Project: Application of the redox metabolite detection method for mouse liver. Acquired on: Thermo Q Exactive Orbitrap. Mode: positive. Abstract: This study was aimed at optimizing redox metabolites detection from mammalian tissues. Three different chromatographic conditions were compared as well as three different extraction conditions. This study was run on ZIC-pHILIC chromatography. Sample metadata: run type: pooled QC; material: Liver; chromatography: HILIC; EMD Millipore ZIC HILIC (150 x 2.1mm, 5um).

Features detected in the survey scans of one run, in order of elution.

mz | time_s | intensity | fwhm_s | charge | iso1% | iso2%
294.109 | 524 | 6.3e4 | 16 | - | - | -
106.086 | 524 | 5.4e4 | 28 | - | - | -
782.568 | 524 | 5.0e4 | 25 | - | - | -
758.220 | 524 | 4.6e4 | 21 | - | - | -
124.039 | 524 | 4.3e4 | 64 | - | - | -
332.924 | 524 | 3.6e4 | 6 | - | - | -
82.052 | 526 | 1.8e5 | 18 | - | - | -
328.090 | 526 | 1.8e5 | 10 | - | - | -
551.096 | 526 | 1.8e5 | 15 | - | - | -
543.117 | 526 | 1.2e5 | 10 | - | - | -
112.087 | 526 | 1.1e5 | 18 | - | - | -
339.059 | 526 | 6.3e4 | 24 | - | - | -
255.018 | 526 | 5.9e4 | 13 | - | - | -
101.107 | 526 | 4.6e4 | 70 | - | - | -
761.586 | 526 | 3.6e4 | 18 | - | - | -
83.060 | 527 | 1.5e5 | 34 | - | - | -
253.023 | 527 | 1.3e5 | 16 | - | - | -
140.002 | 527 | 1.1e5 | 30 | - | - | -
164.084 | 527 | 1.0e5 | 15 | - | - | -
318.129 | 527 | 9.5e4 | 21 | - | - | -
81.045 | 527 | 9.1e4 | 24 | - | - | -
535.119 | 527 | 7.4e4 | 19 | - | - | -
203.184 | 527 | 6.3e4 | 28 | - | - | -
399.081 | 527 | 5.6e4 | 27 | - | - | -
358.980 | 527 | 4.4e4 | 40 | - | - | -
226.159 | 527 | 3.9e4 | 13 | - | - | -
276.191 | 529 | 2.5e5 | 13 | - | - | -
401.214 | 529 | 2.3e5 | 24 | - | - | -
333.070 | 529 | 1.6e5 | 16 | - | - | -
357.063 | 529 | 1.5e5 | 19 | - | - | -
209.033 | 529 | 1.3e5 | 13 | - | - | -
251.123 | 529 | 1.3e5 | 15 | - | - | -
385.150 | 529 | 1.3e5 | 24 | - | - | -
369.061 | 529 | 1.1e5 | 15 | - | - | -
111.068 | 529 | 1.1e5 | 13 | - | - | -
93.045 | 529 | 7.7e4 | 19 | - | - | -
219.995 | 529 | 6.5e4 | 7 | - | - | -
469.079 | 529 | 5.7e4 | 22 | - | - | -
425.287 | 529 | 4.7e4 | 10 | - | - | -
411.063 | 529 | 4.4e4 | 12 | - | - | -
225.196 | 529 | 4.4e4 | 10 | - | - | -
332.999 | 529 | 3.9e4 | 18 | - | - | -
348.140 | 529 | 3.5e4 | 6 | - | - | -
397.078 | 530 | 1.5e5 | 25 | - | - | -
379.072 | 530 | 1.0e5 | 13 | - | - | -
95.060 | 530 | 9.1e4 | 16 | - | - | -
156.065 | 530 | 8.8e4 | 15 | - | - | -
111.055 | 530 | 8.8e4 | 21 | - | - | -
370.121 | 530 | 8.4e4 | 12 | - | - | -
221.003 | 530 | 6.4e4 | 13 | - | - | -
373.039 | 530 | 6.2e4 | 22 | - | - | -
388.173 | 530 | 5.7e4 | 10 | - | - | -
198.124 | 530 | 5.5e4 | 9 | - | - | -
268.051 | 532 | 1.2e5 | 9 | - | - | -
309.129 | 532 | 1.2e5 | 12 | - | - | -
337.011 | 532 | 1.1e5 | 9 | - | - | -
98.984 | 532 | 7.4e4 | 64 | - | - | -
458.167 | 532 | 6.9e4 | 7 | - | - | -
332.146 | 532 | 4.0e4 | 6 | - | - | -
386.074 | 533 | 1.8e5 | 7 | - | - | -
246.091 | 533 | 1.3e5 | 19 | - | - | -
265.085 | 533 | 1.2e5 | 9 | - | - | -
250.111 | 533 | 1.2e5 | 15 | - | - | -
403.044 | 533 | 9.4e4 | 10 | - | - | -
296.066 | 533 | 4.9e4 | 7 | - | - | -
114.055 | 535 | 1.1e5 | 13 | - | - | -
169.986 | 535 | 9.3e4 | 7 | - | - | -
124.999 | 536 | 2.3e5 | 7 | - | - | -
247.128 | 536 | 2.3e5 | 15 | - | - | -
413.998 | 536 | 2.3e5 | 15 | - | - | -
86.060 | 536 | 2.0e5 | 18 | - | - | -
261.118 | 536 | 1.8e5 | 27 | - | - | -
174.040 | 536 | 1.3e5 | 16 | - | - | -
536.119 | 536 | 9.8e4 | 15 | - | - | -
101.017 | 536 | 9.5e4 | 18 | - | - | -
171.100 | 536 | 7.8e4 | 176 | - | - | -
94.062 | 536 | 7.6e4 | 13 | - | - | -
730.110 | 536 | 6.7e4 | 9 | - | - | -
571.081 | 536 | 6.6e4 | 12 | - | - | -
83.271 | 536 | 6.5e4 | 22 | - | - | -
192.168 | 536 | 6.4e4 | 173 | - | - | -
362.083 | 536 | 6.2e4 | 15 | - | - | -
126.015 | 537 | 1.6e5 | 21 | - | - | -
258.223 | 537 | 1.5e5 | 13 | - | - | -
258.136 | 537 | 1.5e5 | 10 | - | - | -
405.107 | 537 | 1.4e5 | 12 | - | - | -
145.049 | 537 | 1.2e5 | 40 | - | - | -
465.015 | 537 | 1.0e5 | 16 | - | - | -
203.103 | 537 | 9.2e4 | 13 | - | - | -
85.028 | 537 | 8.9e4 | 10 | - | - | -
131.082 | 537 | 7.6e4 | 15 | - | - | -
167.107 | 537 | 6.4e4 | 13 | - | - | -
559.158 | 539 | 2.6e5 | 12 | - | - | -
382.114 | 539 | 2.5e5 | 16 | - | - | -
144.066 | 539 | 2.2e5 | 42 | - | - | -
233.094 | 539 | 1.8e5 | 10 | - | - | -
495.067 | 539 | 1.6e5 | 28 | - | - | -
258.132 | 539 | 1.3e5 | 6 | - | - | -
648.062 | 539 | 1.3e5 | 19 | - | - | -
395.049 | 539 | 1.1e5 | 24 | - | - | -
340.000 | 539 | 1.1e5 | 27 | - | - | -
115.050 | 539 | 8.0e4 | 15 | - | - | -
84.043 | 539 | 7.5e4 | 37 | - | - | -
445.162 | 539 | 7.4e4 | 7 | - | - | -
153.091 | 539 | 7.1e4 | 25 | - | - | -
588.446 | 539 | 6.0e4 | 19 | - | - | -
71.072 | 539 | 4.7e4 | 10 | - | - | -
446.159 | 540 | 2.7e5 | 15 | - | - | -
231.093 | 540 | 2.2e5 | 15 | - | - | -
708.129 | 540 | 1.8e5 | 25 | - | - | -
577.158 | 540 | 1.8e5 | 6 | - | - | -
620.080 | 540 | 1.7e5 | 15 | - | - | -
465.098 | 540 | 1.3e5 | 13 | - | - | -
824.092 | 540 | 1.0e5 | 10 | - | - | -
525.044 | 540 | 9.2e4 | 24 | - | - | -
833.143 | 540 | 7.9e4 | 22 | - | - | -
265.179 | 540 | 5.5e4 | 16 | - | - | -
442.128 | 542 | 2.4e5 | 13 | - | - | -
98.984 | 542 | 2.3e5 | 16 | - | - | -
361.057 | 542 | 1.9e5 | 13 | - | - | -
473.084 | 542 | 1.7e5 | 16 | - | - | -
532.088 | 542 | 1.5e5 | 18 | - | - | -
284.106 | 542 | 1.2e5 | 16 | - | - | -
637.070 | 542 | 8.9e4 | 12 | - | - | -
605.173 | 542 | 7.9e4 | 10 | - | - | -
848.126 | 543 | 2.3e5 | 16 | - | - | -
87.017 | 543 | 1.3e5 | 15 | - | - | -
270.054 | 543 | 9.5e4 | 46 | - | - | -
86.096 | 543 | 8.6e4 | 18 | - | - | -
113.060 | 543 | 8.1e4 | 34 | - | - | -
395.024 | 545 | 1.4e5 | 12 | - | - | -
97.027 | 545 | 1.0e5 | 21 | - | - | -
344.032 | 545 | 9.8e4 | 24 | - | - | -
125.985 | 545 | 8.7e4 | 10 | - | - | -
421.321 | 545 | 7.3e4 | 19 | - | - | -
90.091 | 545 | 7.2e4 | 22 | - | - | -
126.011 | 545 | 7.1e4 | 12 | - | - | -
381.118 | 545 | 6.5e4 | 18 | - | - | -
147.067 | 546 | 1.4e5 | 21 | - | - | -
434.334 | 546 | 1.1e5 | 28 | - | - | -
822.434 | 546 | 1.1e5 | 9 | - | - | -
753.089 | 546 | 1.0e5 | 15 | - | - | -
130.041 | 546 | 1.0e5 | 19 | - | - | -
415.042 | 546 | 9.7e4 | 68 | - | - | -
378.083 | 546 | 7.5e4 | 9 | - | - | -
130.088 | 546 | 7.2e4 | 12 | - | - | -
147.030 | 548 | 1.5e5 | 6 | - | - | -
85.028 | 548 | 8.2e4 | 7 | - | - | -
518.092 | 548 | 6.8e4 | 9 | - | - | -
204.995 | 548 | 6.2e4 | 27 | - | - | -
348.052 | 549 | 2.5e5 | 6 | - | - | -
876.107 | 549 | 2.3e5 | 13 | 1 | 46 | 32
190.119 | 549 | 1.6e5 | 28 | - | - | -
214.986 | 549 | 6.7e4 | 10 | - | - | -
229.118 | 551 | 1.8e5 | 18 | - | - | -
126.030 | 551 | 1.6e5 | 12 | - | - | -
367.149 | 551 | 1.5e5 | 21 | - | - | -
247.092 | 551 | 1.2e5 | 12 | - | - | -
252.997 | 551 | 1.1e5 | 245 | - | - | -
141.018 | 551 | 1.1e5 | 22 | - | - | -
495.139 | 551 | 9.0e4 | 19 | - | - | -
192.138 | 551 | 8.7e4 | 15 | - | - | -
102.091 | 551 | 7.4e4 | 30 | - | - | -
369.428 | 551 | 7.3e4 | 34 | - | - | -
258.054 | 551 | 6.3e4 | 25 | - | - | -
286.113 | 551 | 4.9e4 | 16 | - | - | -
102.055 | 552 | 2.5e5 | 22 | - | - | -
273.018 | 552 | 1.8e5 | 28 | - | - | -
582.591 | 552 | 1.3e5 | 7 | - | - | -
217.130 | 552 | 1.1e5 | 15 | - | - | -
256.013 | 552 | 1.1e5 | 18 | - | - | -
378.046 | 552 | 9.0e4 | 18 | - | - | -
532.384 | 552 | 8.8e4 | 12 | - | - | -
400.029 | 552 | 8.7e4 | 24 | - | - | -
205.086 | 552 | 7.9e4 | 52 | - | - | -
281.061 | 552 | 7.7e4 | 21 | - | - | -
409.183 | 552 | 7.6e4 | 19 | - | - | -
282.221 | 552 | 6.9e4 | 168 | - | - | -
85.052 | 552 | 5.9e4 | 16 | - | - | -
760.582 | 552 | 5.2e4 | 24 | - | - | -
91.770 | 552 | 4.5e4 | 12 | - | - | -
458.101 | 554 | 1.8e5 | 30 | - | - | -
522.120 | 554 | 1.7e5 | 12 | - | - | -
129.021 | 554 | 1.1e5 | 18 | - | - | -
583.115 | 554 | 1.1e5 | 28 | - | - | -
112.039 | 554 | 8.5e4 | 19 | - | - | -
468.390 | 554 | 7.2e4 | 10 | - | - | -
294.227 | 554 | 6.3e4 | 19 | - | - | -
380.241 | 554 | 5.4e4 | 30 | - | - | -
230.044 | 554 | 5.3e4 | 10 | - | - | -
96.044 | 554 | 4.7e4 | 13 | - | - | -
128.071 | 554 | 4.7e4 | 40 | - | - | -
789.130 | 555 | 2.2e5 | 13 | - | - | -
914.145 | 555 | 2.0e5 | 12 | 1 | 34 | -
147.124 | 555 | 1.8e5 | 19 | - | - | -
130.089 | 555 | 1.6e5 | 16 | - | - | -
240.096 | 555 | 8.9e4 | 28 | - | - | -
246.022 | 555 | 8.0e4 | 22 | - | - | -
520.084 | 555 | 8.0e4 | 10 | - | - | -
132.102 | 555 | 6.4e4 | 46 | - | - | -
170.061 | 555 | 6.1e4 | 18 | - | - | -
151.112 | 555 | 5.1e4 | 33 | - | - | -
101.060 | 555 | 5.0e4 | 36 | - | - | -
526.431 | 555 | 4.8e4 | 68 | - | - | -
252.123 | 555 | 4.2e4 | 28 | - | - | -
130.012 | 557 | 1.1e5 | 19 | - | - | -
147.055 | 557 | 9.1e4 | 18 | - | - | -
261.242 | 557 | 8.9e4 | 13 | - | - | -
795.057 | 557 | 8.4e4 | 9 | - | - | -
130.060 | 557 | 8.0e4 | 12 | - | - | -
488.358 | 557 | 7.0e4 | 112 | - | - | -
664.462 | 557 | 6.6e4 | 74 | - | - | -
322.295 | 557 | 5.3e4 | 31 | - | - | -
116.034 | 557 | 4.9e4 | 12 | - | - | -
73.789 | 558 | 2.3e5 | 13 | - | - | -
210.089 | 558 | 1.8e5 | 16 | - | - | -
319.150 | 558 | 1.5e5 | 13 | - | - | -
524.054 | 558 | 8.8e4 | 30 | - | - | -
73.902 | 558 | 8.6e4 | 12 | - | - | -
139.018 | 558 | 7.9e4 | 10 | - | - | -
448.290 | 558 | 7.5e4 | 119 | - | - | -
394.353 | 558 | 6.6e4 | 21 | - | - | -
87.055 | 558 | 5.8e4 | 13 | - | - | -
174.992 | 558 | 5.2e4 | 19 | - | - | -
124.039 | 558 | 5.1e4 | 31 | - | - | -
437.345 | 558 | 4.8e4 | 59 | - | - | -
605.098 | 558 | 4.4e4 | 10 | - | - | -
209.154 | 558 | 4.4e4 | 53 | - | - | -
309.129 | 560 | 2.7e5 | 9 | - | - | -
204.123 | 560 | 2.4e5 | 6 | - | - | -
235.129 | 560 | 1.6e5 | 15 | - | - | -
428.036 | 560 | 1.5e5 | 15 | - | - | -
730.110 | 560 | 8.5e4 | 6 | - | - | -
144.102 | 560 | 5.9e4 | 9 | - | - | -
403.305 | 560 | 5.8e4 | 128 | - | - | -
215.158 | 560 | 5.5e4 | 45 | - | - | -
684.201 | 560 | 4.6e4 | 73 | - | - | -
225.054 | 560 | 4.3e4 | 7 | - | - | -
80.049 | 560 | 4.1e4 | 15 | - | - | -
262.092 | 560 | 3.7e4 | 10 | - | - | -
811.112 | 561 | 1.3e5 | 10 | - | - | -
147.089 | 561 | 1.1e5 | 13 | - | - | -
438.379 | 561 | 5.5e4 | 177 | - | - | -
936.125 | 561 | 5.1e4 | 7 | - | - | -
316.059 | 561 | 4.8e4 | 24 | - | - | -
570.457 | 561 | 4.7e4 | 36 | - | - | -
145.050 | 561 | 3.7e4 | 9 | - | - | -
146.081 | 561 | 3.6e4 | 12 | - | - | -
129.102 | 561 | 3.4e4 | 15 | - | - | -
314.146 | 561 | 3.3e4 | 15 | - | - | -
177.123 | 563 | 1.2e5 | 16 | - | - | -
185.032 | 563 | 8.8e4 | 14 | - | - | -
152.032 | 563 | 7.5e4 | 15 | - | - | -
128.082 | 563 | 7.0e4 | 15 | - | - | -
117.139 | 563 | 5.8e4 | 43 | - | - | -
114.066 | 563 | 5.8e4 | 17 | - | - | -
267.097 | 563 | 5.7e4 | 15 | - | - | -
460.269 | 563 | 5.0e4 | 27 | - | - | -
169.986 | 564 | 2.1e5 | 18 | - | - | -
151.048 | 564 | 1.3e5 | 13 | - | - | -
480.083 | 564 | 1.1e5 | 16 | - | - | -
708.487 | 564 | 6.2e4 | 12 | - | - | -
101.017 | 564 | 6.1e4 | 19 | - | - | -
173.092 | 564 | 5.9e4 | 16 | - | - | -
72.081 | 564 | 4.7e4 | 60 | - | - | -
327.253 | 564 | 3.7e4 | 40 | - | - | -
118.068 | 564 | 3.2e4 | 13 | - | - | -
103.956 | 564 | 3.2e4 | 12 | - | - | -
139.075 | 564 | 2.8e4 | 18 | - | - | -
121.040 | 564 | 2.8e4 | 17 | - | - | -
333.107 | 566 | 1.4e5 | 27 | - | - | -
272.171 | 566 | 1.4e5 | 18 | - | - | -
145.170 | 566 | 6.6e4 | 27 | - | - | -
191.040 | 566 | 6.2e4 | 12 | - | - | -
120.044 | 566 | 3.8e4 | 12 | - | - | -
157.074 | 566 | 3.0e4 | 18 | - | - | -
109.101 | 566 | 2.8e4 | 18 | - | - | -
326.108 | 567 | 2.5e5 | 15 | - | - | -
502.065 | 567 | 2.3e5 | 15 | - | - | -
155.043 | 567 | 1.9e5 | 11 | - | - | -
436.342 | 567 | 1.5e5 | 133 | - | - | -
665.164 | 567 | 1.4e5 | 21 | - | - | -
134.081 | 567 | 7.4e4 | 15 | - | - | -
244.165 | 567 | 6.9e4 | 30 | - | - | -
173.165 | 567 | 3.9e4 | 24 | - | - | -
150.027 | 567 | 3.9e4 | 23 | - | - | -
340.160 | 567 | 3.3e4 | 12 | - | - | -
452.394 | 567 | 2.6e4 | 11 | - | - | -
365.105 | 569 | 2.0e5 | 20 | - | - | -
348.089 | 569 | 1.6e5 | 15 | - | - | -
290.087 | 569 | 1.4e5 | 15 | - | - | -
175.108 | 569 | 1.4e5 | 15 | - | - | -
333.070 | 569 | 1.1e5 | 21 | - | - | -
308.098 | 569 | 9.9e4 | 15 | - | - | -
221.003 | 569 | 9.2e4 | 17 | - | - | -
232.042 | 569 | 8.1e4 | 17 | - | - | -
412.059 | 569 | 5.2e4 | 21 | - | - | -
329.193 | 569 | 4.6e4 | 17 | - | - | -
524.046 | 569 | 4.2e4 | 9 | - | - | -
82.014 | 569 | 3.7e4 | 9 | - | - | -
330.079 | 569 | 3.5e4 | 8 | - | - | -
141.139 | 569 | 3.4e4 | 24 | - | - | -
91.058 | 569 | 3.1e4 | 11 | - | - | -
360.977 | 569 | 2.6e4 | 14 | - | - | -
687.147 | 570 | 1.9e5 | 20 | 1 | 35 | -
345.126 | 570 | 1.4e5 | 15 | - | - | -
204.134 | 570 | 8.1e4 | 15 | - | - | -
219.097 | 570 | 6.4e4 | 27 | - | - | -
128.953 | 570 | 6.3e4 | 12 | - | - | -
416.373 | 570 | 5.1e4 | 115 | - | - | -
236.095 | 570 | 3.9e4 | 12 | - | - | -
229.235 | 570 | 3.3e4 | 26 | - | - | -
431.384 | 570 | 3.1e4 | 21 | - | - | -
125.038 | 570 | 2.4e4 | 18 | - | - | -
139.018 | 572 | 1.2e5 | 24 | - | - | -
246.181 | 572 | 9.0e4 | 14 | - | - | -
226.116 | 572 | 4.4e4 | 8 | - | - | -
131.082 | 572 | 4.0e4 | 15 | - | - | -
233.174 | 572 | 3.6e4 | 32 | - | - | -
393.024 | 572 | 3.4e4 | 12 | - | - | -
208.191 | 572 | 3.2e4 | 18 | - | - | -
357.064 | 573 | 1.9e5 | 23 | - | - | -
709.129 | 573 | 1.2e5 | 15 | - | - | -
399.032 | 573 | 1.1e5 | 15 | - | - | -
372.046 | 573 | 8.7e4 | 21 | - | - | -
144.138 | 573 | 4.9e4 | 107 | - | - | -
214.032 | 573 | 4.4e4 | 15 | - | - | -
666.167 | 573 | 3.6e4 | 14 | - | - | -
522.105 | 573 | 3.5e4 | 9 | - | - | -
88.112 | 573 | 3.1e4 | 21 | - | - | -
168.044 | 575 | 2.7e5 | 20 | - | - | -
288.119 | 575 | 2.2e5 | 14 | - | - | -
146.980 | 575 | 1.9e5 | 189 | - | - | -
323.144 | 575 | 9.5e4 | 20 | - | - | -
276.119 | 575 | 8.3e4 | 15 | - | - | -
198.089 | 575 | 7.1e4 | 15 | - | - | -
731.110 | 575 | 6.2e4 | 12 | - | - | -
703.111 | 575 | 6.0e4 | 17 | - | - | -
250.051 | 575 | 4.5e4 | 14 | - | - | -
296.085 | 575 | 4.5e4 | 18 | - | - | -
190.026 | 575 | 4.2e4 | 14 | - | - | -
178.071 | 575 | 4.2e4 | 40 | - | - | -
725.094 | 575 | 3.4e4 | 8 | - | - | -
361.183 | 575 | 3.3e4 | 8 | - | - | -
759.571 | 575 | 3.3e4 | 12 | - | - | -
162.087 | 575 | 3.2e4 | 9 | - | - | -
251.047 | 575 | 3.1e4 | 15 | - | - | -
158.081 | 575 | 3.1e4 | 15 | - | - | -
162.112 | 576 | 2.0e5 | 9 | - | - | -
156.964 | 576 | 1.5e5 | 11 | - | - | -
373.039 | 576 | 7.1e4 | 21 | - | - | -
148.053 | 576 | 6.4e4 | 14 | - | - | -
518.086 | 576 | 5.8e4 | 9 | - | - | -
397.078 | 576 | 5.3e4 | 18 | - | - | -
318.129 | 576 | 4.7e4 | 8 | - | - | -
471.105 | 576 | 4.2e4 | 21 | - | - | -
392.148 | 576 | 4.0e4 | 14 | - | - | -
511.025 | 576 | 3.7e4 | 8 | - | - | -
216.040 | 576 | 3.3e4 | 8 | - | - | -
178.946 | 576 | 3.2e4 | 8 | - | - | -
192.024 | 578 | 2.4e5 | 12 | - | - | -
86.060 | 578 | 2.0e5 | 15 | - | - | -
227.114 | 578 | 1.5e5 | 14 | - | - | -
384.114 | 578 | 1.3e5 | 15 | - | - | -
489.043 | 578 | 1.1e5 | 11 | - | - | -
175.071 | 578 | 1.0e5 | 14 | - | - | -
234.077 | 578 | 9.1e4 | 18 | - | - | -
288.105 | 578 | 6.6e4 | 9 | - | - | -
357.073 | 578 | 5.1e4 | 20 | - | - | -
338.182 | 578 | 5.0e4 | 9 | - | - | -
483.026 | 578 | 4.8e4 | 8 | - | - | -
169.134 | 578 | 3.9e4 | 24 | - | - | -
355.045 | 578 | 3.8e4 | 14 | - | - | -
170.042 | 578 | 3.8e4 | 9 | - | - | -
588.446 | 578 | 3.7e4 | 24 | - | - | -
347.156 | 578 | 3.7e4 | 14 | - | - | -
143.082 | 578 | 3.6e4 | 27 | - | - | -
113.000 | 578 | 3.5e4 | 8 | - | - | -
500.123 | 578 | 3.1e4 | 8 | - | - | -
340.268 | 578 | 2.6e4 | 14 | - | - | -
87.044 | 579 | 2.0e5 | 15 | - | - | -
252.107 | 579 | 1.3e5 | 17 | - | - | -
148.054 | 579 | 1.1e5 | 12 | - | - | -
266.123 | 579 | 8.8e4 | 15 | - | - | -
129.139 | 579 | 6.0e4 | 34 | - | - | -
337.088 | 579 | 3.8e4 | 12 | - | - | -
540.068 | 579 | 3.6e4 | 9 | - | - | -
143.040 | 579 | 3.2e4 | 24 | - | - | -
148.012 | 579 | 3.2e4 | 8 | - | - | -
111.055 | 579 | 2.7e4 | 17 | - | - | -
142.086 | 579 | 2.5e4 | 9 | - | - | -
148.067 | 581 | 1.1e5 | 8 | - | - | -
562.094 | 581 | 9.1e4 | 11 | - | - | -
227.034 | 581 | 7.2e4 | 14 | - | - | -
148.066 | 581 | 7.1e4 | 11 | - | - | -
161.128 | 581 | 6.6e4 | 15 | - | - | -
570.124 | 581 | 5.4e4 | 8 | - | - | -
105.074 | 581 | 5.2e4 | 15 | - | - | -
245.113 | 581 | 5.1e4 | 12 | - | - | -
190.977 | 581 | 4.4e4 | 8 | - | - | -
